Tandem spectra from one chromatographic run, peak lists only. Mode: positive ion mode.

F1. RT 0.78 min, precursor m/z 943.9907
# mz intensity
466.1789 14
713.1643 14
792.3350 4
808.6577 12
815.6952 19
854.8240 24
943.9943 100

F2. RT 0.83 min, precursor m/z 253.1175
# mz intensity
139.0504 66
155.0365 21
157.8437 17
171.1065 14
183.9090 12
192.0825 25
198.9292 18
211.0934 13
216.9287 14
216.9492 16
217.1575 18
229.9387 14
230.0022 22
234.9497 35
235.9507 25
236.9490 10
253.1170 100

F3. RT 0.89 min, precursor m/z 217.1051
# mz intensity
117.0868 19
148.1763 4
172.0640 24
174.1076 16
174.9785 24
175.9387 14
194.1485 16
217.1040 100

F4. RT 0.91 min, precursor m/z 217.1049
# mz intensity
199.1696 12
200.9300 13
203.0641 18
217.1032 100

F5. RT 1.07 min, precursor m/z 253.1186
# mz intensity
120.0704 22
136.0708 23
162.1003 21
166.0825 22
167.0900 18
181.0520 19
198.9277 17
206.0831 16
207.1193 23
208.1208 33
213.1410 15
216.9345 19
217.0694 18
221.9198 28
228.9462 28
229.9175 22
234.0060 20
234.9524 28
235.1107 22
236.0485 28
236.9550 33
237.2279 17
249.0456 24
251.1178 16
253.1202 100

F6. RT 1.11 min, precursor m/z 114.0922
# mz intensity
113.9170 14
114.0940 100

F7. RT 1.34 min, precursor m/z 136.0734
# mz intensity
118.9645 9
136.0732 100

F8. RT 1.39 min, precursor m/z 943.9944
# mz intensity
183.0997 23
321.9300 17
499.0193 21
625.8974 13
695.2844 11
724.1011 23
787.0165 15
943.9907 100

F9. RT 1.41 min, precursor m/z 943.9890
# mz intensity
227.0879 19
386.9635 4
430.3170 22
683.6967 12
690.9486 7
753.6395 10
803.2734 16
861.6769 23
899.1318 10
922.3295 6
938.1030 4
942.0047 10
943.9990 100

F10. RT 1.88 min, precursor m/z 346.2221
# mz intensity
101.0260 13
102.0929 30
114.1023 7
123.1165 12
124.1307 8
155.9358 2
158.0793 11
172.0590 10
175.1104 11
177.0739 11
233.0754 8
238.8724 10
262.1240 8
296.9478 11
302.9664 6
305.2480 9
331.1683 13
340.9704 8
342.9996 7
346.2225 100

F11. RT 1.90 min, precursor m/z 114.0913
# mz intensity
114.0906 100

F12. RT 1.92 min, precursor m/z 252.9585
# mz intensity
181.0496 22
193.0733 31
200.9272 23
205.9033 24
214.9039 25
216.9369 15
231.0152 24
232.9383 25
234.9516 100
236.9461 23
242.9118 21
249.9393 20
252.9612 36

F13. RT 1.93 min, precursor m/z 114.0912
# mz intensity
87.0443 28
114.0915 100

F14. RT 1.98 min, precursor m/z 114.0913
# mz intensity
113.0960 20
114.0912 100
114.1300 20
114.5471 8

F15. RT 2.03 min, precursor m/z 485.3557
# mz intensity
102.0902 38
102.1177 3
103.0941 6
123.1175 6
182.0908 9
184.1686 11
190.1074 6
197.1122 7
252.0691 5
266.0591 7
284.1107 3
300.1718 5
302.1945 8
303.2018 12
324.9102 6
335.8961 5
345.7599 8
359.3930 6
363.1062 8
410.8339 4
424.2540 3
457.3160 6
463.0062 6
465.8774 6
480.3010 5
485.3591 100

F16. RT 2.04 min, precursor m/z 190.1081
# mz intensity
90.9043 33
118.0865 22
128.0707 26
131.9467 20
144.0742 14
144.1019 100
145.1087 42
171.9620 23
172.0966 65

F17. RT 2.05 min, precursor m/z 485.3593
# mz intensity
84.0822 9
102.0913 34
129.1027 17
184.1707 10
204.1011 22
210.0733 11
221.1049 6
275.0898 13
283.1545 15
284.8527 11
296.8443 13
300.1232 11
302.1975 23
303.1910 11
350.9744 13
360.9195 6
379.1683 10
384.9644 8
417.7200 3
436.8898 9
439.1447 10
439.2657 6
439.9588 16
440.1718 5
440.2303 14
441.2421 12
444.8890 22
458.2018 10
464.8825 18
485.3549 100

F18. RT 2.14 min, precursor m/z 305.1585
# mz intensity
86.0974 9
114.0892 6
137.0587 8
167.0282 11
192.0561 8
196.1457 5
225.0787 7
246.1253 6
247.0447 4
250.8592 6
253.1100 7
254.1281 7
257.0750 10
263.1433 3
263.9936 5
266.7641 14
271.1503 7
286.1885 7
288.9205 6
290.1574 9
305.1570 100

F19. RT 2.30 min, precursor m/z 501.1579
# mz intensity
86.0955 6
97.0267 5
165.1034 7
169.0313 8
170.0582 7
191.0197 5
229.0637 4
232.0755 8
240.1045 7
279.0309 6
281.1305 3
293.0750 3
296.0657 6
317.0710 6
318.1116 4
339.0563 6
343.1462 4
353.2200 6
373.0389 4
402.9716 5
405.3939 4
411.1197 3
411.8105 4
431.0897 4
436.1988 4
471.0875 4
483.9776 7
484.2361 3
491.2378 3
497.2634 7
498.1501 7
498.6559 9
498.9568 5
499.1614 5
499.2638 2
501.1588 100

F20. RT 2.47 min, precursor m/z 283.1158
# mz intensity
136.0779 83
212.9232 100
229.1815 83
240.2313 61
243.0483 64
243.9277 22
244.0242 69
249.1527 64
263.9128 67
265.1428 89
266.1498 61
267.1222 61
267.1905 69
269.9155 56

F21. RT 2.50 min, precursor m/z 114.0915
# mz intensity
114.0917 100

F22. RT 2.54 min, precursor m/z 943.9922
# mz intensity
191.0914 16
323.1210 7
385.1285 18
408.2300 23
423.2000 23
465.1765 24
479.2405 14
492.1302 11
547.2054 19
560.0394 23
567.8521 14
586.7951 16
613.1194 11
628.7108 9
637.2332 15
639.2205 24
646.2889 25
648.8683 14
678.9718 20
713.4340 20
732.0326 16
734.0491 20
745.3038 24
759.6984 21
822.2645 20
828.9995 12
838.1414 26
841.6735 25
889.4843 25
911.9204 19
916.3339 7
922.0032 12
940.4349 7
942.4085 40
943.9879 100

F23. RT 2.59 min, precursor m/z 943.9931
# mz intensity
136.0755 17
224.0790 14
250.0808 18
267.1221 5
273.0425 12
274.0899 10
352.1581 10
416.4267 23
421.7838 20
441.7945 15
468.9597 13
483.1722 15
484.1860 19
499.1352 12
502.2054 16
526.2648 22
557.8125 18
578.8959 12
662.6475 20
719.2170 9
733.1484 11
744.2061 9
790.8036 16
810.1801 8
812.1992 12
822.8013 12
865.3113 24
868.1431 15
879.2212 17
889.8704 12
932.6948 24
943.9839 100

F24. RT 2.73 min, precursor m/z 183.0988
# mz intensity
95.0499 26
108.1034 17
123.0789 14
129.0870 17
131.9765 21
141.9583 22
150.9478 21
159.9689 15
161.0121 17
161.9940 26
177.9758 24
183.0983 100

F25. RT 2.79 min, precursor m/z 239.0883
# mz intensity
114.0510 19
120.0816 17
120.1208 15
136.0755 11
159.0772 17
165.0883 14
166.0851 18
182.9301 17
192.1032 16
193.1037 18
197.0421 19
199.9911 11
213.0337 21
218.1039 22
223.1410 19
232.0182 25
239.0864 100

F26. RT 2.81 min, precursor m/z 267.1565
# mz intensity
107.0685 5
107.0829 6
123.0413 9
169.1221 10
176.0548 11
207.1367 6
208.1267 7
231.1423 10
245.0456 7
249.1379 10
259.0791 10
265.1339 4
267.1553 100

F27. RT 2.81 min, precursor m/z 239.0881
# mz intensity
120.0809 53
166.0851 12
177.0365 12
189.0543 10
190.0935 14
191.0584 14
192.0972 36
193.0870 18
202.8768 20
210.0907 32
219.9427 12
220.1376 22
221.0634 18
221.1316 15
222.1040 22
239.0875 100

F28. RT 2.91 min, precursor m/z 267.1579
# mz intensity
99.0419 10
125.9050 3
192.9070 6
200.0641 7
211.0586 8
219.0131 7
231.1385 10
232.9227 6
237.0347 9
237.0991 9
237.1543 6
245.9596 7
247.8183 3
249.0550 9
249.1105 46
249.1408 7
250.1085 8
250.9600 8
265.1417 12
267.1552 100

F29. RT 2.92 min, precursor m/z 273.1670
# mz intensity
101.0597 16
142.1681 5
180.0726 14
191.1133 8
200.9834 11
202.1030 13
208.0633 20
211.0615 15
212.9811 12
226.2213 16
227.0758 13
229.0155 16
232.0573 12
233.9847 13
236.8814 15
273.1667 100

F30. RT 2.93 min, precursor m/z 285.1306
# mz intensity
91.0543 20
108.0598 16
162.0750 17
186.0595 19
201.0484 21
210.1483 19
210.9632 24
212.9288 17
213.0015 14
232.0301 20
235.0124 14
237.0041 14
240.2465 21
248.9545 17
249.1965 16
257.0293 14
259.0981 14
269.1404 19
272.1545 16
285.1320 100

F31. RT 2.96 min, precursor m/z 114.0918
# mz intensity
114.0921 100
114.1447 24

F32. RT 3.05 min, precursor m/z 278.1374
# mz intensity
107.0480 7
111.0742 13
159.0321 11
193.0596 13
196.9809 9
207.0281 8
207.0481 11
233.0714 11
234.1284 7
247.0780 11
248.9393 11
249.0462 7
249.0682 16
249.9395 10
251.0742 7
256.1238 24
257.1151 11
258.1700 11
259.1340 6
261.1286 11
262.1271 14
278.1386 100

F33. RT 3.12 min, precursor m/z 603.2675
# mz intensity
181.0522 16
209.0500 14
225.1506 16
227.0607 51
228.0584 13
228.0855 15
245.0680 27
246.0894 17
249.1590 13
258.1057 12
263.0768 16
277.1416 15
277.1681 17
297.1568 15
305.1154 12
319.0852 16
322.0232 15
331.1932 13
339.0677 16
358.8720 13
378.1571 18
413.7005 14
414.0772 17
414.9571 16
415.1141 13
415.1649 100
416.1646 20
416.4025 16
417.1465 14
418.2740 12
433.1765 29
442.1129 20
479.9691 18
511.1754 18
555.0599 15
568.2842 23

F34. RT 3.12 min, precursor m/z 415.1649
# mz intensity
127.0564 24
136.0500 16
163.0451 18
175.0417 18
189.0516 18
199.0853 24
209.0507 63
211.0994 18
227.0617 22
227.0881 15
228.0584 15
229.0670 12
239.8580 20
244.9895 18
245.0730 42
246.0786 18
251.1213 13
255.0466 21
263.0782 88
264.0876 12
265.0983 17
280.0534 24
314.8342 19
340.9001 29
353.1830 13
359.2456 18
369.1915 21
371.1417 13
375.1425 24
386.1416 20
394.9809 20
397.1765 17
398.2608 14
399.0441 17
404.9855 15
415.1659 100

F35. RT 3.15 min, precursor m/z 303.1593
# mz intensity
127.0743 51
170.0974 11
181.0388 35
182.1122 35
185.0181 64
194.0651 49
195.8642 44
209.1134 45
222.0358 33
236.9246 38
239.9968 53
240.2344 60
241.0469 11
249.0899 45
260.9320 35
264.1491 27
268.1452 55
269.1799 55
287.1700 38
301.1627 87
303.1591 100

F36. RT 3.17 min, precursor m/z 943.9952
# mz intensity
181.0494 18
183.1779 17
240.8365 5
310.7449 9
372.7776 13
385.1049 20
484.8852 5
637.2079 13
648.7617 15
677.9809 13
713.2370 12
733.8223 11
733.9788 13
734.3619 18
740.6787 26
747.4799 36
751.4653 15
775.7773 8
782.0021 23
813.9423 28
814.7493 11
823.3610 12
866.6707 15
893.1108 10
902.3534 18
941.4976 15
943.9979 100

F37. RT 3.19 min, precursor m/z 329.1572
# mz intensity
113.0579 12
122.0383 6
141.0900 9
143.1221 5
181.0388 6
182.0639 6
189.0434 8
189.0899 6
209.1019 6
211.0798 11
226.8661 6
227.0821 7
243.1260 15
258.8805 7
258.9029 4
268.2659 5
276.8930 7
279.0379 4
285.0814 6
285.1689 7
286.9641 6
294.9261 7
295.1348 6
303.0838 7
304.8858 6
305.8045 4
311.1279 9
313.2179 8
321.7159 4
327.1790 2
327.6546 4
329.1566 100

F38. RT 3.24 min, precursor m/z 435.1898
# mz intensity
107.0313 20
107.0540 13
121.0414 27
133.0659 11
139.0481 19
140.0533 11
177.0894 8
197.0112 20
217.0342 11
233.0748 9
241.0961 17
251.0674 10
251.1242 10
254.9859 8
274.0634 9
293.1194 11
299.0992 8
299.1302 13
302.2901 8
324.1490 11
329.1484 10
330.9392 13
336.2387 18
353.1415 11
356.0928 18
360.2386 7
361.2599 14
373.0852 10
373.8664 14
378.8773 14
412.1057 12
412.8417 13
413.2101 11
416.0080 8
433.2384 7
435.1909 100

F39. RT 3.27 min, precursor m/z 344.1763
# mz intensity
89.0561 20
103.0761 43
133.0864 17
134.0919 9
139.0535 10
144.0742 12
147.0979 12
151.0847 10
159.0796 10
163.0774 18
166.0927 13
174.0969 11
177.1154 35
181.0469 24
188.1025 9
189.0415 10
191.1245 10
207.0594 15
210.1137 9
233.0802 15
261.1635 16
267.0927 13
272.8944 9
277.0917 9
297.1772 10
305.9402 11
307.8904 9
313.2917 13
322.1624 17
322.6594 10
326.1961 9
327.1737 10
336.1936 10
336.6918 10
344.1783 100

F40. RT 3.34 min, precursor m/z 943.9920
# mz intensity
193.1117 19
335.1476 17
372.1509 17
397.3983 21
441.1539 13
461.0106 13
517.3935 5
521.2056 17
591.3961 25
680.2588 36
680.7108 19
694.8064 16
764.8056 16
805.5775 5
846.2491 13
861.1622 12
866.3302 16
897.2454 22
912.0820 8
922.0085 17
928.5751 17
940.5745 18
943.9937 100

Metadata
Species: Homo sapiens
Mass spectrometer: maXis
Sample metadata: material: skin swab, upper back; time: Week 7; method: reverse phase C18, positive ESI, Maxis Impact II; clinical group: healthy
Dataset: Lululemon clothes study
Keywords: clothes, beauty
Repository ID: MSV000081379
